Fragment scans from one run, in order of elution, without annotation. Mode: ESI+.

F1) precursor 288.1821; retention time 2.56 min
288.1819	0.508
271.1742	0.224
270.1727	0.368
255.1580	0.096
255.1224	0.111
253.1629	0.096
252.1629	0.244
242.1787	0.257
236.0493	0.100
223.0279	0.136
200.0878	0.181
197.0609	0.096
196.1278	0.110
177.1308	0.329
174.0767	1.000
159.1137	0.130
149.1330	0.157
135.1180	0.165
133.1088	0.092
128.0711	0.409
107.0488	0.090
95.0525	0.100

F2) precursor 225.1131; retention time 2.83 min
225.1095	0.347
209.1559	0.445
209.0818	0.407
207.1380	0.568
207.1050	0.598
207.0328	0.292
194.0656	0.301
183.0410	0.322
171.1239	0.297
166.0958	0.305
165.0917	0.954
165.0585	0.301
163.1093	0.385
161.0973	0.551
151.1141	1.000
147.1163	0.479
147.0994	0.297
147.0809	0.381
133.1023	0.742
127.0756	0.373
99.0689	0.292
99.0448	0.428

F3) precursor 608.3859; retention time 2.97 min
608.3896	1.000
592.3640	0.211
591.3575	0.259
365.1844	0.148
351.1873	0.115
349.1638	0.137
348.1687	0.116
347.2015	0.125
338.1104	0.121
325.1730	0.125
309.1458	0.535
295.1659	0.247
295.0873	0.113
293.1395	0.112
292.1252	0.184
291.1231	0.115
267.1578	0.201
266.1360	0.120
249.0978	0.114
238.1090	0.129
177.1128	0.176
133.0845	0.306

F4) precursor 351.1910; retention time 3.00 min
351.1914	1.000
335.1548	0.066
333.1787	0.105
313.2152	0.097
302.1049	0.069
294.8619	0.066
279.1299	0.065
267.1686	0.065
244.0845	0.065
227.1434	0.067
214.1321	0.074
211.9589	0.067
209.1178	0.091
207.1019	0.073
181.0438	0.065
167.0682	0.078
146.0598	0.064
144.0821	0.097
141.1267	0.071
139.0532	0.172
126.0670	0.084
121.0309	0.068

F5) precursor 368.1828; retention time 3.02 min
368.1792	0.437
351.2279	0.178
351.2073	0.186
349.2042	0.135
337.6684	0.153
288.2096	0.104
251.1224	0.156
237.1438	0.176
236.1958	0.123
236.1416	1.000
219.1332	0.164
218.1282	0.813
209.1546	0.355
207.1041	0.165
191.1432	0.493
183.1004	0.161
162.0652	0.173
155.1806	0.117
149.1371	0.206
113.1028	0.108
107.0858	0.135
95.0505	0.164

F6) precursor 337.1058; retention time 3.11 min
337.1070	1.000
335.2154	0.066
335.1800	0.043
335.1523	0.036
317.6897	0.033
316.1644	0.033
304.0876	0.040
301.1681	0.035
295.1963	0.031
291.0578	0.032
255.9108	0.031
227.0983	0.031
207.1017	0.050
206.1302	0.030
205.1638	0.031
175.0782	0.049
171.0825	0.032
156.1154	0.030
133.1055	0.045
105.0365	0.048
101.0613	0.044
86.0952	0.033

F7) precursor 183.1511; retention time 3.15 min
183.1510	1.000
157.1423	0.129
156.1403	0.997

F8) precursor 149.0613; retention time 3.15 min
149.0610	1.000
146.0692	0.039
128.0184	0.026
116.0003	0.019
115.0772	0.037
107.0487	0.031
106.8595	0.007
106.0402	0.020
105.1302	0.013
105.0354	0.158
102.0208	0.022
90.0556	0.031
81.8781	0.030

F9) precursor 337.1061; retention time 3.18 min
337.1062	1.000
335.1873	0.101
335.1424	0.058
328.2209	0.040
328.1633	0.035
309.0895	0.049
301.1646	0.108
295.3537	0.036
272.1991	0.080
268.1084	0.037
267.0939	0.037
237.1468	0.034
227.1354	0.058
191.1112	0.037
181.1260	0.034
159.0877	0.035
153.1197	0.034
149.0928	0.034
144.1012	0.041
137.0615	0.038
121.0295	0.060
111.0438	0.036

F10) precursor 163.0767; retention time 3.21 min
163.0757	1.000
149.1947	0.068
148.8890	0.160
146.1014	0.181
145.0181	0.443
141.0441	0.215
140.9968	0.190
133.1154	0.148
131.0481	0.266
107.0735	0.194
106.0372	0.135
105.0342	0.844
85.0306	0.194
82.9791	0.181

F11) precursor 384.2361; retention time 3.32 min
384.2361	1.000
382.2233	0.175
365.2341	0.022
334.7135	0.020
327.2325	0.028
326.2252	0.022
325.1991	0.020
320.1868	0.020
311.3022	0.021
309.2032	0.037
309.0686	0.023
306.1956	0.020
297.1431	0.028
270.1583	0.024
266.1428	0.025
249.1040	0.021
244.1777	0.021
230.0738	0.026
211.1011	0.032
142.0989	0.020
111.0836	0.020
84.0874	0.023

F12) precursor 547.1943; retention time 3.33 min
338.1111	0.178
337.1525	0.092
337.1063	1.000
335.1813	0.048
307.1530	0.040
233.0799	0.154

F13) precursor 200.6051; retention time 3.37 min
199.0963	0.255
184.1466	0.259
183.1487	0.455
183.1050	1.000
181.1699	0.259
173.0170	0.295
165.0926	0.486
158.9623	0.286
155.1083	0.500
155.0716	0.341
149.1049	0.332
141.0936	0.255
137.0948	0.591
129.0529	0.282
125.0624	0.268
123.0851	0.295
119.0822	0.241
117.9850	0.318
108.0899	0.277
96.0551	0.273
95.0864	0.459
91.0583	0.255

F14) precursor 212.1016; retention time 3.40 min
150.0640	0.135
149.0612	1.000
106.0372	0.045
105.0349	0.302

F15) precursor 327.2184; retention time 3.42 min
327.2218	0.578
311.1847	0.545
309.2069	0.775
309.1631	0.449
308.2211	0.610
307.2137	0.513
291.1958	0.594
280.1673	0.636
273.2235	0.433
227.1743	1.000
209.1582	0.583
191.1086	0.455
159.1204	0.813
151.1192	0.471
135.0837	0.620
125.0967	0.438
121.1048	0.556
113.0975	0.658
107.0489	0.535
95.0893	0.422
95.0482	0.519
93.0744	0.610

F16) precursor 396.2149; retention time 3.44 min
394.2198	0.375
394.1552	0.735
381.1851	0.575
381.1551	0.385
379.1700	0.410
378.2035	1.000
377.2756	0.365
377.2448	0.665
361.1978	0.560
360.2273	0.750
334.1793	0.440
325.2123	0.830
324.2154	0.635
251.0412	0.360
248.1453	0.475
236.1317	0.360
224.1634	0.375
213.1646	0.410
171.1058	0.395
143.1079	0.405
123.1204	0.405
121.0695	0.375

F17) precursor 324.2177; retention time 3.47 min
324.2202	1.000
308.2045	0.467
307.1949	0.439
307.1549	0.444
306.2059	0.349
289.1815	0.387
262.1951	0.486
262.1661	0.349
258.1902	0.345
225.1498	0.472
223.1339	0.557
202.0950	0.335
185.1270	0.462
177.1258	0.340
161.0984	0.354
155.1100	0.349
139.1150	0.349
123.0839	0.345
122.1080	0.387
99.0430	0.345
96.0572	0.349
85.0674	0.538

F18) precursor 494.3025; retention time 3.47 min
492.2679	0.456
457.2705	0.296
337.1053	0.352
328.2142	0.308
303.0216	0.300
267.0780	0.316
260.1230	0.400
246.2824	0.304
243.1490	0.512
221.1344	0.308
214.0481	0.312
205.0532	0.304
199.1265	0.464
180.0558	0.296
177.1111	0.488
177.0357	0.328
167.0710	0.384
133.0879	0.968
121.0253	0.280
117.0908	0.284
102.0692	0.320
89.0626	1.000

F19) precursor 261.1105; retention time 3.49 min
261.1119	1.000
245.1387	0.206
242.1750	0.334
231.1246	0.198
227.1629	0.264
225.1123	0.334
216.0653	0.188
208.0988	0.180
207.0992	0.170
187.1529	0.188
186.0504	0.172
183.1052	0.167
179.1446	0.232
170.0441	0.196
159.0603	0.170
149.1561	0.167
133.1030	0.188
124.0974	0.193
122.1036	0.180
107.0797	0.177
96.0883	0.177
93.0696	0.180

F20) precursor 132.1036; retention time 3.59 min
132.1037	1.000
113.9637	0.117
89.0324	0.071
87.1128	0.119
86.0984	0.558
75.0288	0.067

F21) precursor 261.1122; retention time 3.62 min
261.1112	1.000
228.1724	0.162
227.1706	0.197
227.1321	0.178
225.1544	0.143
215.1342	0.149
208.1390	0.143
207.1736	0.170
207.1419	0.168
201.0733	0.214
189.0887	0.143
179.1127	0.181
174.1191	0.146
161.1303	0.157
159.1179	0.151
158.0890	0.200
156.0784	0.146
154.0782	0.181
151.1070	0.157
131.0753	0.170
109.1051	0.362
88.0754	0.170

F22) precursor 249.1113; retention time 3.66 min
249.1110	1.000
241.1587	0.076
228.1003	0.084
228.0613	0.075
226.0933	0.097
199.0909	0.076
199.0180	0.089
192.0799	0.085
185.1486	0.088
175.0101	0.084
171.1090	0.083
161.0583	0.087
155.9791	0.077
154.0610	0.111
153.0953	0.088
141.1292	0.087
138.0572	0.075
119.0845	0.079
112.9528	0.081
111.0447	0.088
105.0733	0.089
84.9629	0.081

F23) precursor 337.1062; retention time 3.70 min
337.1058	1.000
335.1813	0.051
318.2214	0.043
318.1685	0.052
309.2260	0.034
302.1257	0.031
300.2129	0.092
291.1782	0.032
291.0468	0.036
280.0707	0.035
258.1037	0.031
233.1142	0.030
226.1768	0.031
216.8782	0.032
196.0118	0.034
193.0894	0.040
176.0720	0.053
167.0786	0.032
150.0605	0.033
149.0594	0.051
110.1061	0.034
94.0897	0.032

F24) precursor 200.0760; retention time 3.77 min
200.0760	0.914
156.0210	0.043
155.0179	1.000
119.0619	0.057
106.0424	0.067
92.0584	0.050
91.0558	0.335

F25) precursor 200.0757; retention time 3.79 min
200.0746	1.000
157.0130	0.039
156.0206	0.117
155.0175	0.927
119.0620	0.094
109.0656	0.106
106.0415	0.047
92.0584	0.058
91.0556	0.236

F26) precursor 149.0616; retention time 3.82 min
149.0621	1.000
143.0057	0.028
132.0100	0.038
125.1225	0.031
124.9913	0.024
120.9880	0.024
109.0241	0.023
106.0394	0.030
105.0713	0.046
105.0341	0.237
100.1184	0.030
93.0725	0.029
79.9845	0.025

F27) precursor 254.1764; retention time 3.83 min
254.1754	0.956
239.1502	0.737
236.1348	0.469
235.1309	0.462
219.1371	0.475
208.1730	0.469
179.1421	0.719
163.0758	0.475
162.1304	0.587
161.1327	1.000
159.1179	0.581
147.1158	0.719
143.1055	0.450
135.1276	0.444
133.1028	0.612
125.0936	0.531
109.1030	0.462
105.0692	0.481
105.0339	0.500
96.0454	0.431
81.0708	0.800
76.0402	0.962

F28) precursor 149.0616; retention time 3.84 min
149.0616	1.000
122.0397	0.030
121.0330	0.026
107.0837	0.028
106.0351	0.024
105.9042	0.024
105.1221	0.007
105.0712	0.009
105.0342	0.166
105.0080	0.014
102.0550	0.025
92.0588	0.018
76.1019	0.024
75.0960	0.011

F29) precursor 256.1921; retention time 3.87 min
256.1913	1.000
243.1069	0.365
239.1598	0.436
237.1990	0.436
226.0420	0.372
210.1480	0.385
203.1386	0.365
202.1595	0.429
199.0709	0.385
191.1797	0.340
177.1338	0.391
159.0549	0.346
137.1312	0.385
129.1273	0.365
127.8520	0.378
121.1081	0.410
117.0862	0.513
109.1070	0.333
105.0348	0.397
93.0685	0.423
81.0743	0.385
77.0412	0.429

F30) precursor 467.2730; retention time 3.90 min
467.2711	1.000
465.2502	0.393
465.1808	0.086
451.2682	0.148
451.2330	0.100
450.2581	0.229
431.2203	0.136
415.8477	0.087
386.1920	0.087
328.1914	0.087
297.1665	0.101
295.1618	0.105
295.0935	0.087
285.1663	0.085
251.1262	0.115
227.1289	0.108
223.0986	0.121
183.1049	0.108
165.1260	0.106
156.0739	0.085
139.0516	0.116
133.0837	0.085

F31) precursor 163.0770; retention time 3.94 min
163.0768	1.000
157.0182	0.066
150.0115	0.078
136.1042	0.073
131.0454	0.070
127.1046	0.064
106.0363	0.029
105.0362	0.511
98.9877	0.062
95.0639	0.099
93.0704	0.071
85.8961	0.056
77.0394	0.076

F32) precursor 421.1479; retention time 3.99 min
421.1483	1.000
419.2376	0.145
419.2012	0.076
405.2501	0.120
401.2718	0.117
385.2257	0.080
383.2760	0.114
378.2720	0.099
367.2498	0.108
342.1698	0.076
269.1756	0.109
262.1152	0.100
258.0906	0.076
251.1977	0.077
245.1290	0.131
233.0836	0.082
180.9928	0.157
113.0984	0.136
112.0842	0.077
109.1008	0.106
109.0667	0.074
85.0654	0.080

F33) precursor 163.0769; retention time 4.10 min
163.0761	1.000
148.8645	0.020
145.0642	0.021
139.9905	0.023
123.0453	0.021
121.0687	0.019
114.0941	0.017
106.0380	0.061
105.0575	0.021
105.0349	0.384
103.0574	0.016

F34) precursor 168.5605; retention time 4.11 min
165.0673	0.202
161.9965	0.109
158.0611	0.655
157.0481	0.151
155.0813	0.571
151.0944	0.395
151.0724	0.462
149.0926	0.244
141.0533	0.420
139.8894	0.370
136.0995	0.504
129.0212	0.412
126.0534	0.378
125.0955	0.521
112.9905	0.386
111.0093	0.605
107.0877	0.471
106.0391	0.529
105.0359	1.000
100.9713	0.260
96.0530	0.454
81.0725	0.538

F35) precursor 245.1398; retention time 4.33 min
245.1394	1.000
235.1126	0.358
235.0425	0.288
227.1286	0.447
220.9813	0.212
211.1726	0.230
211.1395	0.265
208.1188	0.288
205.1040	0.288
203.1107	0.230
203.0512	0.292
199.0965	0.226
175.1521	0.257
171.1136	0.274
169.0862	0.234
163.1476	0.310
153.0927	0.230
125.0995	0.230
115.1137	0.257
97.1022	0.314
81.0702	0.265
76.0378	0.230

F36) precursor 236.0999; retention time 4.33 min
236.1009	1.000
229.0800	0.376
227.0606	0.584
225.0959	0.440
225.0572	0.464
224.1188	0.512
223.1200	0.480
213.9752	0.480
201.1422	0.416
199.1161	0.368
197.1155	0.376
193.1199	0.376
191.0371	0.368
179.0009	0.440
171.1422	0.512
150.1238	0.416
137.0663	0.408
136.0813	0.456
125.0961	0.456
123.0653	0.360
99.0492	0.464
97.0650	0.376

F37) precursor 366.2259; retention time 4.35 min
366.2252	1.000
364.2708	0.121
349.2744	0.121
349.1667	0.113
348.3166	0.109
313.2452	0.108
309.2053	0.106
295.2345	0.116
277.1412	0.161
265.1645	0.111
237.0184	0.337
236.1655	0.113
233.1843	0.109
209.0284	0.106
208.1419	0.130
191.1059	0.108
167.0685	0.120
157.1233	0.106
156.0785	0.125
125.0992	0.116
117.0929	0.133
114.0647	0.130

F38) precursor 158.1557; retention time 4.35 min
158.1552	1.000
141.0944	0.256
123.0819	0.090
117.8708	0.104
106.9893	0.013
103.0960	0.082
102.0966	0.234
97.0657	0.183
91.0584	0.055
85.0674	0.087
79.9045	0.017

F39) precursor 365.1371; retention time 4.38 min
365.1377	1.000
363.2247	0.122
363.1858	0.136
350.2039	0.094
348.2525	0.105
331.1912	0.153
313.1890	0.084
239.0920	0.082
237.0198	0.151
225.1111	0.083
221.0554	0.083
199.1331	0.089
171.1398	0.080
170.0856	0.122
142.0518	0.086
139.0508	0.146
133.0445	0.087
131.0891	0.160
123.0842	0.113
121.1062	0.142
102.0532	0.169
99.0493	0.080

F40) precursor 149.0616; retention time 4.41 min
149.0621	1.000
147.0009	0.046
130.9525	0.028
129.1616	0.042
106.0374	0.088
105.0353	0.154
105.0062	0.031
93.0707	0.008

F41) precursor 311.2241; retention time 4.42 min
311.2231	1.000
309.2107	0.256
294.2151	0.357
293.2153	0.613
293.1752	0.508
291.1942	0.347
277.2208	0.411
275.1996	0.455
235.2092	0.259
217.2021	0.286
195.1364	0.360
193.1253	0.313
189.1298	0.360
181.0976	0.320
163.0716	0.367
155.1106	0.515
140.0333	0.266
137.0975	0.421
121.1040	0.360
109.0990	0.417
99.0427	0.316
97.0671	0.256

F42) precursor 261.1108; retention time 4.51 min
261.1122	1.000
242.1781	0.097
240.1161	0.078
227.1656	0.096
227.0953	0.088
221.0608	0.087
203.1076	0.103
201.1230	0.103
183.1037	0.090
173.0954	0.081
167.1060	0.078
165.0649	0.117
152.9082	0.094
151.0530	0.123
148.0774	0.081
145.0958	0.085
141.0927	0.172
139.0725	0.078
123.0784	0.091
107.0796	0.091
106.0886	0.243
88.0802	0.085

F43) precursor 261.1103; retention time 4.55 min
261.1111	1.000
243.1630	0.067
240.1100	0.079
227.1689	0.065
225.8838	0.067
224.1692	0.065
214.1292	0.067
209.1552	0.072
205.1155	0.066
195.8253	0.076
179.1071	0.069
165.0956	0.062
163.1052	0.066
158.0638	0.076
151.0775	0.084
145.1027	0.075
143.0816	0.070
137.0661	0.088
121.0994	0.079
109.9455	0.071
106.0843	0.092
99.0452	0.078

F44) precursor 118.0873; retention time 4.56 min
118.0876	1.000
96.7773	0.023
96.7206	0.132

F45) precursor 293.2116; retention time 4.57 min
293.2141	1.000
291.1992	0.727
277.1110	0.477
276.2036	0.432
276.1603	0.424
265.1255	0.485
259.2007	0.530
257.1931	0.462
256.1909	0.545
232.1075	0.455
231.2059	0.439
201.1266	0.455
194.1238	0.439
187.1445	0.477
185.1362	0.432
181.1240	0.493
179.1098	0.530
149.0952	0.462
135.1367	0.500
135.0812	0.424
133.0787	0.462
109.1060	0.439

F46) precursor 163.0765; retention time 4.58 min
163.0766	1.000
146.0621	0.089
145.1219	0.089
145.0884	0.051
139.9837	0.157
106.0376	0.119
105.0312	0.155
91.0564	0.111

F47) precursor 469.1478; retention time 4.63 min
469.1485	1.000
467.2720	0.045
419.2793	0.019
407.2549	0.016
404.0959	0.017
382.1136	0.017
381.1699	0.016
381.1012	0.021
335.2448	0.017
312.0427	0.016
297.1123	0.016
261.1090	0.044
246.0818	0.065
245.0797	0.243
233.0820	0.034
168.0924	0.017
163.1152	0.016
157.1056	0.018
149.0958	0.026
125.0646	0.016
123.0432	0.015
99.0452	0.017

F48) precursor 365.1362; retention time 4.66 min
365.1387	1.000
363.2004	0.182
363.1652	0.204
349.2522	0.219
349.2156	0.393
348.2551	0.707
331.1770	0.169
320.2176	0.139
278.3035	0.141
270.1596	0.137
265.1481	0.158
250.1457	0.169
213.0746	0.137
210.1194	0.154
202.1286	0.132
180.9905	0.462
179.1390	0.132
175.1125	0.167
155.1013	0.145
121.0412	0.189
102.0570	0.132
95.0466	0.161

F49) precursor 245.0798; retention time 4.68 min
245.0797	1.000
235.0213	0.106
234.0957	0.115
226.1098	0.100
211.1640	0.095
209.1515	0.090
202.0893	0.100
199.1553	0.090
196.0203	0.106
191.1105	0.090
189.1188	0.096
181.1617	0.095
173.1323	0.093
163.1477	0.096
151.0875	0.108
150.1117	0.095
137.1781	0.084
135.1303	0.109
123.0940	0.108
109.0657	0.111
107.0900	0.092
101.0975	0.117

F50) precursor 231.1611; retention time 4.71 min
231.1592	1.000
225.0454	0.253
209.1359	0.357
209.0721	0.434
200.1357	0.271
197.1547	0.267
191.0795	0.294
185.1513	0.348
177.1044	0.353
169.1535	0.199
161.1379	0.308
155.0693	0.222
148.1236	0.344
147.8528	0.231
135.1184	0.226
131.0958	0.253
119.0846	0.308
117.0671	0.285
105.0353	0.281
98.1078	0.235
93.0687	0.330
76.0413	0.267

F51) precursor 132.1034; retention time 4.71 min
132.1034	1.000
112.9570	0.116
112.8599	0.047
99.0473	0.100
91.0641	0.145
89.0212	0.135
87.1017	0.121
86.1194	0.179
86.0974	0.657
86.0788	0.148
85.0326	0.158

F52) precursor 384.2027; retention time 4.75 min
367.1716	0.258
365.1972	0.145
340.2827	0.254
339.2677	0.136
329.1818	0.134
306.1714	0.169
290.1228	0.136
245.1449	0.337
237.1560	0.143
224.0681	0.151
222.2241	0.145
221.1242	0.169
215.0115	0.147
209.1179	0.190
202.1176	0.347
201.1119	0.889
163.1145	0.132
150.0639	0.403
149.0606	1.000
107.0488	0.184
106.0386	0.223
105.0350	0.370

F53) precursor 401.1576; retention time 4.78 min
401.1588	1.000
399.3004	0.178
385.2249	0.099
354.3040	0.102
354.1293	0.093
285.1135	0.100
276.1261	0.100
275.2020	0.132
238.1093	0.127
226.1244	0.100
214.1382	0.096
213.1532	0.089
212.1271	0.104
199.0689	0.091
195.1808	0.091
195.1474	0.109
174.0983	0.091
169.1096	0.088
169.0863	0.104
163.0785	0.158
133.1041	0.093
123.1205	0.169

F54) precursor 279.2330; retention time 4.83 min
279.2332	1.000
270.1339	0.272
263.1583	0.293
261.2154	0.280
257.1116	0.345
233.1356	0.836
222.0673	0.319
221.0730	0.280
217.1507	0.280
191.0908	0.789
191.0702	0.289
168.1106	0.276
149.1342	0.315
139.1056	0.289
135.1171	0.323
125.1315	0.272
123.0830	0.366
119.1041	0.276
109.1026	0.293
105.0751	0.297
101.0595	0.293
82.0745	0.388

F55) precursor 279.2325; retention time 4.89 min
279.2329	1.000
261.2232	0.268
243.2085	0.243
234.1487	0.285
233.1326	0.365
199.1688	0.192
191.0818	0.350
180.1488	0.203
179.0885	0.223
178.0786	0.347
169.1191	0.195
162.0929	0.218
155.0875	0.243
149.0643	0.181
135.1136	0.218
133.1020	0.203
123.1187	0.336
117.0691	0.376
105.0724	0.201
101.0614	0.181
97.1021	0.181
95.0875	0.294

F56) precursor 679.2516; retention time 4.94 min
677.3727	0.096
495.2164	0.056
475.7411	0.062
459.2586	0.072
401.2318	0.059
367.1444	0.108
366.2240	0.074
366.1428	0.223
365.2117	0.107
365.1358	1.000
351.2140	0.070
345.0663	0.062
343.3551	0.057
342.1957	0.060
338.1071	0.183
337.1057	0.467
330.2198	0.062
301.0933	0.057
245.1396	0.078
187.0792	0.066
163.0802	0.069
159.0851	0.056

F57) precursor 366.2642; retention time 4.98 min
366.2661	0.857
349.2551	0.326
348.2549	1.000
280.1923	0.054
224.1280	0.072
212.1317	0.063
210.1141	0.079
198.1144	0.056
173.1309	0.059
170.0820	0.066
156.0667	0.058
147.1174	0.050
130.0513	0.046
109.1034	0.049
95.0875	0.051

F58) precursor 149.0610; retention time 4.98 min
149.0614	1.000
131.0523	0.034
123.0673	0.011
115.1476	0.017
106.0388	0.053
105.0352	0.225
91.0354	0.033
90.9747	0.030
88.0428	0.025

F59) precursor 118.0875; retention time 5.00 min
118.3609	0.069
118.3371	0.033
118.0878	1.000

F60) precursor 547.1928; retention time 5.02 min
545.3468	0.057
545.3012	0.041
529.3223	0.057
511.2719	0.049
369.2718	0.043
347.1891	0.043
341.2089	0.053
339.1165	0.073
338.1104	0.165
337.2110	0.044
337.1047	1.000
331.1625	0.057
260.1642	0.047
233.0807	0.119
227.1295	0.052
217.1433	0.041

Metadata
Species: Homo sapiens
Instrument: maXis
Preparation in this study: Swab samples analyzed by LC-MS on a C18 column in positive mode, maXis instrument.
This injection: material: skin swab, ear; method: C18 column, positive mode, maXis
Title: Surferbiome London
